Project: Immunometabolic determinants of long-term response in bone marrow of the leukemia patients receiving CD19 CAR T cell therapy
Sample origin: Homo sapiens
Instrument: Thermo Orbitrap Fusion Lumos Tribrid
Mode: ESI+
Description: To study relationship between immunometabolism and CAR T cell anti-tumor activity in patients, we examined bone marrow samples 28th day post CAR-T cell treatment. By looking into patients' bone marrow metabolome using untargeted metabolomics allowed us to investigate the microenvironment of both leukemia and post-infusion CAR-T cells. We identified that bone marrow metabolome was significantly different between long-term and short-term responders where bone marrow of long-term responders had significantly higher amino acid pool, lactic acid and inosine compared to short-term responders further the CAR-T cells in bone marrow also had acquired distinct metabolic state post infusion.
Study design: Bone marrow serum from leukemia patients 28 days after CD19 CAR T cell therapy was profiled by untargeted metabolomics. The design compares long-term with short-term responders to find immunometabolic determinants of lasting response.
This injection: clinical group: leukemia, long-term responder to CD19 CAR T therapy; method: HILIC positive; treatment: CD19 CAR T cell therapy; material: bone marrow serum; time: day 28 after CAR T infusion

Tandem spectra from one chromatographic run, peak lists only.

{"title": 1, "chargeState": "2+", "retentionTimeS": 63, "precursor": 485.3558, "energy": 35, "peaks": [[89.059,100.0],[133.085,42.2],[103.075,38.8],[159.137,31.0],[147.101,24.9],[145.122,21.0],[101.059,19.9],[178.288,17.6],[191.127,17.1],[101.096,17.1],[87.044,16.6],[467.387,14.4],[203.163,11.6],[115.111,10.4],[131.106,9.9],[177.112,9.8],[404.360,9.2],[173.153,8.1]]}

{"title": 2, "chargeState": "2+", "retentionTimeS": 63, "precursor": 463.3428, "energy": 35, "peaks": [[463.341,100.0],[89.059,98.3],[445.331,63.2],[178.289,59.2],[427.320,42.6],[133.086,34.5],[95.085,30.9],[103.075,30.0],[445.366,29.0],[101.059,20.7],[81.070,20.0],[147.101,17.6],[427.356,17.3],[409.310,17.0],[159.137,17.0],[83.085,16.7],[145.122,16.4],[87.044,16.2]]}

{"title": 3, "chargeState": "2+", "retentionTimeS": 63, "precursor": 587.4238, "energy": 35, "peaks": [[89.059,100.0],[133.085,72.4],[159.137,54.6],[147.101,39.6],[103.075,36.8],[587.423,34.8],[145.122,32.8],[191.127,27.8],[300.142,24.8],[101.059,23.5],[177.112,22.9],[87.044,20.8],[203.164,19.4],[101.096,18.9],[131.106,14.7],[299.139,14.6],[189.148,14.4],[205.143,14.1]]}

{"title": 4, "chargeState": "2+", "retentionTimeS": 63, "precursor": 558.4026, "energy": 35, "peaks": [[89.059,100.0],[133.085,56.5],[178.287,35.7],[103.075,32.1],[159.137,31.0],[145.122,27.7],[101.059,20.8],[147.101,20.3],[177.112,19.6],[87.044,19.2],[191.128,13.7],[101.096,12.2],[205.143,9.3],[189.149,8.9],[87.080,8.5],[203.164,7.8],[161.117,5.8],[129.090,5.7]]}

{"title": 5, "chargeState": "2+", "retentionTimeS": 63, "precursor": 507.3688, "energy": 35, "peaks": [[89.059,100.0],[178.293,47.5],[133.086,38.5],[147.101,23.6],[159.138,23.3],[178.283,21.4],[103.075,21.2],[191.127,18.0],[145.122,13.9],[962.803,12.0],[177.111,11.9],[101.096,11.0],[367.235,10.9],[115.111,10.7],[602.411,10.6],[570.152,9.7],[121.563,9.4],[149.418,9.4]]}

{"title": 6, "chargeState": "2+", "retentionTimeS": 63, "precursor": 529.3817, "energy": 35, "peaks": [[89.059,100.0],[133.086,53.0],[103.075,37.9],[178.293,34.0],[178.284,30.8],[159.138,22.5],[145.122,21.8],[87.044,20.7],[191.127,18.2],[147.101,18.0],[101.096,14.1],[101.059,11.5],[177.112,10.5],[131.107,9.0],[551.225,8.1],[83.085,8.0],[968.517,7.6],[189.148,7.4]]}

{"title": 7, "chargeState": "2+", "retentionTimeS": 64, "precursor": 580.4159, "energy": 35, "peaks": [[178.291,100.0],[89.059,71.0],[133.085,50.0],[787.089,28.9],[179.956,27.6],[159.137,27.1],[264.121,26.9],[328.329,26.8],[211.642,25.9],[145.122,25.8],[383.736,24.9],[489.224,23.9],[130.573,23.9],[184.596,22.3],[216.868,21.9],[158.445,21.1],[129.984,20.9],[132.855,20.7]]}

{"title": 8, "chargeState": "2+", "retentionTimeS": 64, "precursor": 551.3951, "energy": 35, "peaks": [[89.060,100.0],[149.629,88.1],[178.287,81.0],[149.619,76.0],[149.605,68.7],[149.615,66.4],[337.256,61.2],[133.085,60.7],[759.208,60.7],[446.991,57.3],[312.434,56.5],[90.509,54.5],[329.241,54.4],[149.640,52.8],[216.143,52.6],[180.015,52.2],[165.617,49.7],[538.139,48.7]]}

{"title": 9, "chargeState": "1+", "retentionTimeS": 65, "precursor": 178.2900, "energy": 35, "peaks": [[91.054,100.0],[73.089,60.7],[141.030,59.1],[126.086,56.6],[90.096,51.7],[51.048,50.8]]}

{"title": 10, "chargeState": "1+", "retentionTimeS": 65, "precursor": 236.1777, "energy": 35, "peaks": [[86.096,100.0],[87.099,51.0],[58.065,4.2]]}

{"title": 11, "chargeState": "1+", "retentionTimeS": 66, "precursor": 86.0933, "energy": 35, "peaks": [[86.096,100.0],[58.065,45.3],[47.941,1.7],[58.990,1.5],[79.098,1.5]]}

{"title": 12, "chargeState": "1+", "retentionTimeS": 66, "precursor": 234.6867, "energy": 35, "peaks": [[86.096,100.0],[58.065,4.1]]}

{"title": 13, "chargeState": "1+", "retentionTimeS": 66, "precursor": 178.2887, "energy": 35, "peaks": [[91.054,100.0],[88.021,42.9],[119.049,33.1],[133.919,30.4],[62.025,28.8]]}

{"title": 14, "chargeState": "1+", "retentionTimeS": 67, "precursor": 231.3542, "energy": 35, "peaks": [[134.059,100.0],[135.975,86.3],[58.065,79.6],[45.901,78.8]]}

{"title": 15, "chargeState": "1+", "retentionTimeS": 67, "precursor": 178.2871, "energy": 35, "peaks": [[91.054,100.0],[128.171,37.0],[99.124,35.4],[50.944,35.1],[127.861,34.3],[78.065,32.8],[92.049,29.4]]}

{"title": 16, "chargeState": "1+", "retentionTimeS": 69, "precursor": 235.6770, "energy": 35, "peaks": [[86.096,100.0],[58.065,4.3],[87.099,3.6]]}

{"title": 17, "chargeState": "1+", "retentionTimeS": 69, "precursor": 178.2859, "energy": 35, "peaks": [[91.054,100.0],[149.610,62.4],[149.622,47.4],[149.597,45.3],[178.286,38.0],[55.227,35.2],[149.552,33.7],[142.580,31.5],[70.537,29.4],[41.975,29.1],[47.183,29.1],[149.635,28.9],[41.527,28.1],[56.005,27.3],[43.618,27.0],[123.391,26.7],[102.733,26.6],[82.577,25.6]]}

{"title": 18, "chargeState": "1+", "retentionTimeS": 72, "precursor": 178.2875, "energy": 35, "peaks": [[91.054,100.0],[58.065,60.0],[130.109,41.8],[45.033,40.2],[43.018,39.5],[64.980,35.6]]}

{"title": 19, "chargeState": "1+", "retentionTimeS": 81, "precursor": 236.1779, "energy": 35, "peaks": [[86.096,100.0],[87.099,54.8],[58.065,4.8]]}

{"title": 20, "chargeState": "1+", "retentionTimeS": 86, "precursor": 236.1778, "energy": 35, "peaks": [[86.096,100.0],[87.099,52.4],[58.065,5.0]]}

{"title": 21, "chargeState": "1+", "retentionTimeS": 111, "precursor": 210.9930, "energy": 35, "peaks": [[55.054,100.0],[67.054,74.4],[95.085,70.6],[43.018,70.3],[81.070,61.9],[69.070,42.4],[83.085,32.5],[91.054,31.3],[41.038,26.2],[114.967,25.4]]}

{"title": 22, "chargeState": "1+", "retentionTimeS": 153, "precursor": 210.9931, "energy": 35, "peaks": [[81.070,100.0],[67.054,86.9],[95.085,84.7],[43.018,75.2],[55.054,74.2],[69.070,66.9],[93.070,56.8],[109.101,56.3],[83.085,44.8],[41.038,36.7],[81.045,34.1],[95.060,29.7],[130.127,29.3],[59.049,29.0],[144.168,28.5],[101.019,28.0]]}

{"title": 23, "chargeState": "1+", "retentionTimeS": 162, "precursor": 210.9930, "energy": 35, "peaks": [[81.069,100.0],[55.054,97.3],[67.054,87.2],[43.018,80.6],[95.085,77.0],[69.070,56.9],[81.044,55.8],[91.054,40.8],[107.085,35.3],[83.085,35.2],[104.014,33.9],[99.137,33.6],[149.015,33.3],[108.958,32.9],[64.093,32.3],[70.913,32.3],[144.047,31.1],[49.922,30.8]]}

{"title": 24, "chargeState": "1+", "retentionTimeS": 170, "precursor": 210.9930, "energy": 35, "peaks": [[81.044,100.0],[81.070,92.0],[55.054,84.2],[95.085,73.5],[43.018,48.5],[79.054,47.6],[67.054,45.2],[83.085,43.8],[69.070,43.4],[152.187,38.7],[170.124,36.5],[183.149,36.5],[82.052,35.6],[150.118,35.0],[50.040,34.9]]}

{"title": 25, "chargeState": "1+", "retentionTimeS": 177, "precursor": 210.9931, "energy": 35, "peaks": [[95.085,100.0],[67.054,98.9],[55.054,97.0],[69.070,87.9],[81.044,86.8],[81.070,77.5],[43.018,70.7],[68.065,58.4],[91.033,55.8],[145.885,54.0],[160.998,53.2],[203.235,53.2],[107.096,52.6],[53.024,50.5]]}

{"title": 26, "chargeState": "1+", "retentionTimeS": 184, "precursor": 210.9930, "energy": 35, "peaks": [[95.085,100.0],[67.054,74.3],[43.018,53.6],[55.054,52.0],[139.975,36.3],[174.056,34.7],[49.941,34.1]]}

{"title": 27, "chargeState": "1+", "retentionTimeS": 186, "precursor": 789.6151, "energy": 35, "peaks": [[184.073,100.0],[185.077,19.5],[86.096,12.9],[125.000,7.8],[186.078,7.3],[789.618,5.1],[87.100,2.1]]}

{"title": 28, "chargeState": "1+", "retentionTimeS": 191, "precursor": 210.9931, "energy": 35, "peaks": [[95.085,100.0],[55.054,83.7],[43.018,83.4],[67.054,68.6],[135.125,55.9],[45.987,51.7],[62.905,51.3],[199.142,51.3],[136.061,49.8],[181.159,48.2],[46.938,47.0]]}

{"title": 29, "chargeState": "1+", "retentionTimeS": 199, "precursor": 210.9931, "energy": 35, "peaks": [[95.085,100.0],[67.054,90.5],[81.070,85.3],[55.054,65.9],[43.018,42.5],[169.005,42.4],[82.904,39.3],[70.065,38.6],[77.982,35.7]]}

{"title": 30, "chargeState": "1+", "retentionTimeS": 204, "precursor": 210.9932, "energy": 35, "peaks": [[95.085,100.0],[67.054,98.6],[55.054,67.8],[81.070,42.7],[43.018,42.3],[69.070,40.5],[41.038,35.5],[107.085,33.6],[93.070,32.1]]}

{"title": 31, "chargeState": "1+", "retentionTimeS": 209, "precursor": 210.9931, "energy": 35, "peaks": [[67.054,100.0],[95.085,91.2],[81.070,77.5],[43.018,47.0],[69.070,45.1],[55.054,37.9],[57.070,36.2],[79.054,35.4],[151.122,29.6],[95.060,27.4]]}

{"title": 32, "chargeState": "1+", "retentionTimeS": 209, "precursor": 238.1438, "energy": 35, "peaks": [[149.096,100.0],[102.091,52.2],[121.064,48.6],[220.133,21.5],[72.044,17.8],[109.064,16.6],[44.049,15.9],[70.065,14.1],[62.060,10.1],[238.143,9.0],[175.099,7.0],[84.081,7.0],[87.044,5.9],[91.054,5.5],[160.075,5.0],[197.169,4.9],[81.070,4.7],[59.049,4.6]]}

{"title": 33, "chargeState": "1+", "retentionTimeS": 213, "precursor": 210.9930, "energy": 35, "peaks": [[81.070,100.0],[55.054,97.8],[67.054,92.5],[95.085,83.5],[43.018,80.9],[81.044,58.9],[109.101,48.7],[69.070,42.7],[119.876,36.5],[86.989,35.0],[95.060,34.9],[91.935,32.7],[138.937,31.9],[160.206,31.5],[137.125,29.5],[77.877,28.5],[164.085,28.0],[45.996,27.8]]}

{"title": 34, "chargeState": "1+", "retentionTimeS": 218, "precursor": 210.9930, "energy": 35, "peaks": [[67.054,100.0],[81.070,93.5],[43.018,80.0],[55.054,79.1],[95.085,53.9],[91.054,39.2],[93.070,36.3],[56.049,36.0],[41.038,35.1],[57.070,34.6],[69.070,34.3],[193.132,31.5],[81.044,31.3],[83.085,28.8],[79.057,27.0],[46.076,26.1]]}

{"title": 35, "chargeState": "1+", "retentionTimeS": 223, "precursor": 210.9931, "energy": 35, "peaks": [[55.054,100.0],[67.054,91.9],[81.070,91.0],[95.085,83.3],[43.018,64.4],[69.070,60.4],[41.038,42.8],[95.060,38.3],[83.085,36.4],[119.966,35.8],[41.991,35.2],[55.003,34.1]]}

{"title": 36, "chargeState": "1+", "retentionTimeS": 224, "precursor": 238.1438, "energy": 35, "peaks": [[149.096,100.0],[102.091,53.5],[121.064,48.1],[109.064,15.8],[220.133,15.7],[44.049,13.9],[62.060,12.7],[72.044,10.5],[238.143,9.6],[175.099,7.7],[87.044,6.3],[84.080,5.6],[91.054,5.0],[93.070,5.0],[43.018,4.8],[132.958,4.6],[162.967,4.3],[70.029,4.3]]}

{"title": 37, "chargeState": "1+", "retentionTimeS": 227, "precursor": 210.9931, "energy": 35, "peaks": [[81.070,100.0],[95.085,90.4],[43.018,85.4],[67.054,82.1],[55.054,79.5],[151.123,48.0],[93.070,43.3],[76.095,41.4],[95.060,39.8],[47.961,37.3],[72.057,36.3],[62.029,35.3],[69.070,34.9],[197.045,34.4],[53.000,34.3],[53.035,34.2],[42.030,29.3]]}

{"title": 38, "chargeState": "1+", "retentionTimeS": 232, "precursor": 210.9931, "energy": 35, "peaks": [[95.085,100.0],[67.054,95.6],[55.054,94.6],[81.070,84.1],[43.018,83.7],[109.100,40.7],[69.070,38.4],[59.049,38.4],[83.085,35.9],[52.912,32.5],[43.054,30.0],[134.039,29.9]]}

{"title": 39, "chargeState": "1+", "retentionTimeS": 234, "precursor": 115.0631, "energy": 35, "peaks": [[44.049,100.0],[45.053,76.7],[45.046,13.2],[43.029,9.2],[115.063,6.6],[42.034,2.5],[87.074,2.1]]}

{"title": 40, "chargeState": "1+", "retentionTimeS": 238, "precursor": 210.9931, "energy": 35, "peaks": [[67.054,100.0],[95.085,92.1],[55.054,77.8],[81.070,55.4],[69.070,47.8],[93.070,39.9],[43.018,39.0],[81.044,37.0],[43.994,33.5],[53.070,31.9],[42.070,31.4],[46.035,30.0],[67.096,29.4]]}

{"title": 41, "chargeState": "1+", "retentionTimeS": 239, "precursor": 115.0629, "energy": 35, "peaks": [[44.049,100.0],[45.053,79.0],[45.046,14.5],[43.029,8.9],[115.063,7.2],[44.026,2.2]]}

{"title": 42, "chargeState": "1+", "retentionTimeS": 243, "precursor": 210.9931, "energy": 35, "peaks": [[81.070,100.0],[67.054,89.9],[95.085,88.6],[43.018,77.2],[55.054,56.5],[171.197,46.6],[158.900,41.2],[82.010,38.8]]}

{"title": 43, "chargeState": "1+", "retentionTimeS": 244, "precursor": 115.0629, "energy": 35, "peaks": [[44.049,100.0],[45.053,73.1],[45.046,11.4],[43.029,8.7],[115.063,7.2]]}

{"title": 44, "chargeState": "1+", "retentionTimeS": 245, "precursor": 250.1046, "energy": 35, "peaks": [[114.066,100.0],[44.049,15.0]]}

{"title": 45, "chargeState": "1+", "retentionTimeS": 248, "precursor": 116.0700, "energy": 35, "peaks": [[44.049,100.0],[45.942,26.8],[94.999,25.3],[58.969,24.7]]}

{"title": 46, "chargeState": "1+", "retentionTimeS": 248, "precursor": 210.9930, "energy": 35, "peaks": [[55.054,100.0],[67.054,88.6],[43.018,75.1],[95.085,60.7],[177.851,52.2],[152.050,46.2],[111.047,45.6],[81.045,42.4],[140.907,41.0]]}

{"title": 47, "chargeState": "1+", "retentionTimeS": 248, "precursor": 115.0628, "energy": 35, "peaks": [[44.049,100.0],[45.053,77.2],[45.046,11.4],[115.063,8.7],[43.029,6.6]]}

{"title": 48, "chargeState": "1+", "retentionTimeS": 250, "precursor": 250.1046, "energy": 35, "peaks": [[114.066,100.0],[44.049,15.3]]}

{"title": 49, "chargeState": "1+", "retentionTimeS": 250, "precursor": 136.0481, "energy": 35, "peaks": [[50.726,100.0],[83.786,64.1],[70.468,60.4],[96.902,60.1],[120.994,53.9],[78.629,52.6],[101.847,52.0],[45.459,51.7],[45.745,48.2]]}

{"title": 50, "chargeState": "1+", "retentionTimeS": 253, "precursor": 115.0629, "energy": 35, "peaks": [[44.049,100.0],[45.053,75.2],[45.046,10.4],[43.029,9.9],[115.063,6.7],[44.026,2.4]]}

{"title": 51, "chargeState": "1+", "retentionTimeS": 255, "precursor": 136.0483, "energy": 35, "peaks": [[55.029,100.0],[110.034,64.7],[119.986,62.3],[43.017,59.1]]}

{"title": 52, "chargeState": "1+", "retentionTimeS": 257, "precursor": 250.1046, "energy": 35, "peaks": [[114.066,100.0],[44.049,14.7]]}

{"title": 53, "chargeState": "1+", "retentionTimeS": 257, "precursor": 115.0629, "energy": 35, "peaks": [[44.049,100.0],[45.053,70.0],[115.063,9.3],[45.046,9.2],[43.029,8.3]]}

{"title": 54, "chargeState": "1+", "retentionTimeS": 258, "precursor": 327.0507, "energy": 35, "peaks": [[114.066,100.0],[89.059,2.2]]}

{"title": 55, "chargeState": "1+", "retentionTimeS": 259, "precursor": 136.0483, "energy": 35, "peaks": [[41.287,100.0],[129.623,95.5],[83.568,93.1],[56.623,91.7],[40.207,87.4],[47.578,86.9],[79.687,85.8],[92.703,83.5],[56.465,82.2],[44.507,81.0],[57.106,80.5],[133.273,79.6],[40.089,79.1],[70.817,77.8],[55.167,76.8],[51.117,75.8],[48.028,72.8],[103.023,71.7]]}

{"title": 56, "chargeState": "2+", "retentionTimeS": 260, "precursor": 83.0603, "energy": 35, "peaks": [[42.034,100.0],[83.060,32.9],[56.049,6.4]]}

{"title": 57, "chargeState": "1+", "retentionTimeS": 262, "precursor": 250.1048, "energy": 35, "peaks": [[114.066,100.0],[44.049,14.6]]}

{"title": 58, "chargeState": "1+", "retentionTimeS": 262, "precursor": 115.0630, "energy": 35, "peaks": [[44.049,100.0],[45.053,72.7],[45.046,10.4],[115.063,7.9],[43.029,7.4],[64.089,2.4],[51.059,2.3],[59.944,2.3],[100.051,2.2],[87.074,2.1]]}

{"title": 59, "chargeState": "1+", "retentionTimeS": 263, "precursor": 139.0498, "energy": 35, "peaks": [[50.726,100.0],[48.309,55.7],[127.988,54.9],[45.955,51.5],[62.097,47.3],[49.512,47.2],[86.669,47.2],[59.081,44.1],[40.088,43.9],[42.226,43.0]]}

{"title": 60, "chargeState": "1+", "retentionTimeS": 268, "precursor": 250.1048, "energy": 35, "peaks": [[114.066,100.0],[44.049,15.0]]}
